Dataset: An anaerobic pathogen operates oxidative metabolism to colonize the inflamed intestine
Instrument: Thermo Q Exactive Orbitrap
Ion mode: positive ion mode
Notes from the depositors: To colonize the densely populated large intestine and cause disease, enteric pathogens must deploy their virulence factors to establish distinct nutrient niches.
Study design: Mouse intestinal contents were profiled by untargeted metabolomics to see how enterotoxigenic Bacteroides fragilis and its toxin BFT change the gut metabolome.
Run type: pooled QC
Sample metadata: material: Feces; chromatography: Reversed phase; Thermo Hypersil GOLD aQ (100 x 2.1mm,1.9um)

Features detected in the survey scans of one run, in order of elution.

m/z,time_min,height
201.627,1.15,5.3e5
345.140,1.15,4.9e5
345.104,1.15,4.8e5
324.130,1.15,4.6e5
199.108,1.15,4.5e5
129.102,1.15,4.5e5
194.048,1.15,4.2e5
264.108,1.17,2.7e6
290.135,1.17,2.5e6
233.113,1.17,2.5e6
421.157,1.17,2.2e6
275.124,1.17,2.2e6
446.152,1.17,2.2e6
363.151,1.17,1.9e6
478.179,1.17,1.5e6
203.139,1.17,1.5e6
308.170,1.17,1.5e6
359.193,1.17,1.3e6
449.152,1.17,1.3e6
186.113,1.17,1.1e6
347.156,1.17,1.0e6
302.135,1.17,1.0e6
261.145,1.17,1.0e6
345.177,1.17,1.0e6
405.162,1.17,9.8e5
303.155,1.17,9.8e5
282.064,1.17,9.8e5
273.120,1.17,9.6e5
155.082,1.17,9.0e5
331.125,1.17,8.8e5
275.135,1.17,8.8e5
166.121,1.17,8.7e5
462.183,1.17,8.5e5
202.107,1.17,7.7e5
194.632,1.17,7.6e5
203.114,1.17,6.9e5
348.140,1.17,6.7e5
172.061,1.17,6.4e5
389.130,1.17,6.1e5
301.114,1.17,5.2e5
201.124,1.17,5.0e5
335.145,1.17,4.9e5
475.131,1.17,4.6e5
402.162,1.17,4.3e5
226.119,1.17,4.3e5
289.114,1.17,4.2e5
316.114,1.17,4.2e5
154.061,1.17,4.1e5
322.161,1.17,4.0e5
360.140,1.17,4.0e5
243.109,1.17,3.7e5
328.114,1.17,3.4e5
356.155,1.18,2.1e6
280.139,1.18,1.9e6
73.084,1.18,1.6e6
125.130,1.18,1.6e6
170.081,1.18,8.6e5
409.182,1.18,8.1e5
375.151,1.18,7.4e5
192.160,1.18,7.0e5
254.077,1.18,6.2e5
167.037,1.18,5.9e5
359.120,1.18,5.6e5
226.082,1.18,5.0e5
534.167,1.18,5.0e5
292.150,1.18,4.6e5
372.114,1.18,4.6e5
303.166,1.18,4.3e5
316.150,1.18,3.9e5
231.098,1.20,2.1e6
256.093,1.20,2.0e6
215.139,1.20,1.2e6
231.134,1.20,1.1e6
233.077,1.20,8.8e5
218.103,1.20,5.6e5
133.061,1.20,3.5e5
291.082,1.21,8.2e5
100.040,1.21,4.5e5
81.521,1.21,3.5e5
274.092,1.23,2.7e6
254.125,1.23,1.1e6
226.092,1.23,4.6e5
98.512,1.25,8.9e5
113.964,1.25,8.1e5
176.056,1.25,7.1e5
106.086,1.25,5.7e5
325.143,1.25,3.6e5
208.064,1.27,2.1e6
210.061,1.27,1.0e6
153.041,1.27,6.5e5
256.129,1.27,5.7e5
334.113,1.27,5.6e5
168.066,1.29,2.2e6
140.034,1.29,1.1e6
150.055,1.29,9.0e5
254.114,1.29,6.8e5
90.526,1.29,5.3e5
133.032,1.31,1.9e6
304.123,1.31,5.3e5
222.656,1.33,9.0e5
228.146,1.35,7.2e5
182.985,1.35,5.6e5
274.187,1.35,5.0e5
89.507,1.35,4.9e5
274.103,1.38,1.5e6
128.071,1.38,1.4e6
334.124,1.40,2.6e6
102.092,1.40,2.3e6
173.129,1.40,2.3e6
272.658,1.40,1.9e6
264.134,1.40,1.7e6
244.093,1.40,1.5e6
347.156,1.40,1.4e6
192.160,1.40,1.2e6
199.108,1.40,9.8e5
190.119,1.40,9.6e5
507.157,1.40,9.2e5
280.139,1.40,9.2e5
356.155,1.40,9.1e5
214.119,1.40,9.0e5
421.157,1.40,8.6e5
153.066,1.40,8.4e5
302.099,1.40,7.3e5
212.103,1.40,7.2e5
405.162,1.40,6.8e5
292.150,1.40,6.6e5
462.183,1.40,6.2e5
306.130,1.40,6.2e5
271.129,1.40,5.7e5
449.152,1.40,5.3e5
155.118,1.40,5.1e5
202.629,1.40,5.0e5
238.639,1.40,4.7e5
333.140,1.40,4.6e5
346.161,1.40,3.6e5
345.141,1.41,2.9e6
331.161,1.41,2.8e6
187.624,1.41,2.7e6
446.152,1.41,2.7e6
361.245,1.41,2.5e6
302.135,1.41,2.5e6
345.177,1.41,2.5e6
359.192,1.41,2.4e6
331.125,1.41,2.3e6
244.130,1.41,2.3e6
86.097,1.41,2.3e6
285.156,1.41,2.2e6
260.197,1.41,2.2e6
315.166,1.41,2.1e6
202.119,1.41,2.1e6
274.092,1.41,2.0e6
216.627,1.41,1.9e6
296.099,1.41,1.9e6
290.135,1.41,1.9e6
231.134,1.41,1.9e6
256.129,1.41,1.9e6
146.093,1.41,1.8e6
286.140,1.41,1.8e6
209.127,1.41,1.8e6
144.102,1.41,1.7e6
256.093,1.41,1.7e6
147.113,1.41,1.6e6
208.064,1.41,1.5e6
375.151,1.41,1.5e6
273.119,1.41,1.5e6
404.215,1.41,1.5e6
364.198,1.41,1.4e6
252.171,1.41,1.4e6
343.161,1.41,1.3e6
126.055,1.41,1.3e6
112.039,1.41,1.3e6
171.113,1.41,1.3e6
320.145,1.41,1.3e6
227.103,1.41,1.3e6
157.134,1.41,1.2e6
102.055,1.41,1.1e6
258.145,1.41,1.1e6
318.130,1.41,1.1e6
233.114,1.41,1.1e6
409.182,1.41,1.1e6
240.098,1.41,1.1e6
432.173,1.41,1.1e6
176.056,1.41,1.0e6
384.188,1.41,1.0e6
370.197,1.41,1.0e6
242.114,1.41,1.0e6
274.140,1.41,1.0e6
260.124,1.41,9.8e5
276.156,1.41,9.7e5
151.058,1.41,9.5e5
192.088,1.41,9.5e5
310.176,1.41,9.5e5
238.148,1.41,9.4e5
212.092,1.41,9.1e5
291.082,1.41,9.0e5
287.135,1.41,9.0e5
227.139,1.41,9.0e5
231.140,1.41,8.9e5
202.597,1.41,8.9e5
248.150,1.41,8.9e5
